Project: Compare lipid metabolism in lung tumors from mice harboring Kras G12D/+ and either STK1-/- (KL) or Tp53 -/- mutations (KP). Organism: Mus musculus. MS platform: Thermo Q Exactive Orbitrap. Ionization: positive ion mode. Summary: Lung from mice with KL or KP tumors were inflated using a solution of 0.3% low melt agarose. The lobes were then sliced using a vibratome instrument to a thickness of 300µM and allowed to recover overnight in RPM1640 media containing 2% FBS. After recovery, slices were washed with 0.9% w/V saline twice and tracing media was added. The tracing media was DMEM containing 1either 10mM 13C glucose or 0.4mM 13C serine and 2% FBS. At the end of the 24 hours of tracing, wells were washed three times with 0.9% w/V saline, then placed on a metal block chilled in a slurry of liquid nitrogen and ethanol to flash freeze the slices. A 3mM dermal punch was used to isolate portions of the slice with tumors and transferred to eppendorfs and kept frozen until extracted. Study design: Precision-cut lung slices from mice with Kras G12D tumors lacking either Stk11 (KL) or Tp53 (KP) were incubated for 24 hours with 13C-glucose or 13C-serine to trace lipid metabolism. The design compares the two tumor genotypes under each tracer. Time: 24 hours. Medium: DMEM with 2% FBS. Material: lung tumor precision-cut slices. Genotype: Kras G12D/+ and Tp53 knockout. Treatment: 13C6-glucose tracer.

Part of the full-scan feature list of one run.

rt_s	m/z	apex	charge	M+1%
900	926.781	4.5e6	-	-
900	1423.965	3.7e6	-	-
900	573.488	2.6e6	1	46
900	674.609	1.1e6	1	68
900	916.832	6.7e5	1	65
900	1441.995	4.0e6	1	50
900	939.796	2.3e6	-	-
900	1775.508	1.3e6	-	-
900	624.507	8.0e5	-	-
901	869.734	6.9e6	-	-
901	638.645	4.3e6	1	60
901	910.787	2.9e6	-	-
901	831.732	1.6e6	1	64
901	867.727	4.2e6	-	-
902	682.671	9.8e5	-	-
902	880.776	8.0e5	-	-
903	866.724	6.5e6	-	-
903	805.752	1.5e6	1	55
903	535.509	8.6e5	-	-
903	831.703	7.0e5	1	47
903	801.738	1.9e6	1	62
904	808.776	3.3e6	1	60
904	832.776	1.4e6	-	-
904	716.634	1.3e6	1	47
905	847.744	5.1e6	1	43
905	1516.011	7.1e5	-	-
905	865.714	4.0e6	-	-
905	799.732	1.8e6	1	67
905	850.755	1.4e6	-	-
905	664.661	1.0e6	-	-
905	754.729	7.2e5	-	-
906	851.758	1.3e6	-	-
906	800.673	1.2e6	-	-
906	797.663	8.6e5	-	-
906	1529.382	1.7e6	1	91
906	676.640	6.7e5	-	-
907	849.752	2.5e6	-	-
907	1479.356	7.9e5	1	39
907	647.685	1.6e6	-	-
907	1477.349	1.1e6	-	-
907	653.704	7.2e5	-	-
908	1551.365	2.2e6	1	104
908	661.681	1.7e6	-	-
908	676.732	1.3e6	1	60
908	674.725	1.1e6	1	63
908	656.714	9.0e5	1	65
908	1306.303	7.0e5	-	-
908	640.661	2.6e6	1	51
908	680.745	1.1e6	-	-
909	638.654	5.5e6	1	47
909	1322.265	5.3e6	1	94
909	1300.283	5.2e6	1	111
909	662.685	3.7e6	1	60
909	658.671	3.5e6	1	41
909	614.624	3.1e6	1	42
909	644.675	2.6e6	1	65
909	652.701	1.6e6	-	-
909	660.728	9.4e5	1	54
910	637.651	4.5e6	-	-
910	664.691	4.3e6	1	48
910	969.765	3.3e6	-	-
910	660.678	3.1e6	-	-
910	646.681	3.0e6	-	-
910	668.705	3.0e6	1	62
910	648.688	2.8e6	1	46
910	709.693	2.4e6	1	47
910	688.601	1.4e6	1	57
910	1478.352	1.0e6	-	-
910	658.721	1.0e6	1	58
910	833.779	9.4e5	-	-
910	968.762	9.3e5	-	-
910	1532.397	7.5e5	-	-
910	679.742	6.9e5	-	-
911	682.752	8.0e5	-	-
911	970.768	2.0e6	-	-
912	1491.008	1.0e6	1	91
912	1474.980	9.4e5	1	47
912	1348.281	1.4e6	1	89
913	1326.300	1.7e6	1	82
913	911.825	9.5e5	-	-
913	850.708	7.5e5	-	-
913	736.712	6.3e5	-	-
914	1472.966	2.8e6	1	61
914	1353.319	6.9e5	1	57
914	640.640	8.5e5	-	-
914	873.755	7.4e5	-	-
914	1374.296	6.5e5	1	81
915	698.642	6.1e6	1	45
915	583.566	3.4e6	1	41
915	565.556	3.3e6	1	36
915	735.708	1.2e6	-	-
915	779.747	1.2e6	-	-
915	721.644	7.0e5	-	-
915	714.617	6.5e5	1	56
915	1471.963	3.3e6	-	-
915	870.751	2.0e6	-	-
915	865.765	1.9e6	-	-
915	849.706	1.5e6	-	-
915	718.635	1.5e6	1	56
915	1023.822	7.1e5	-	-
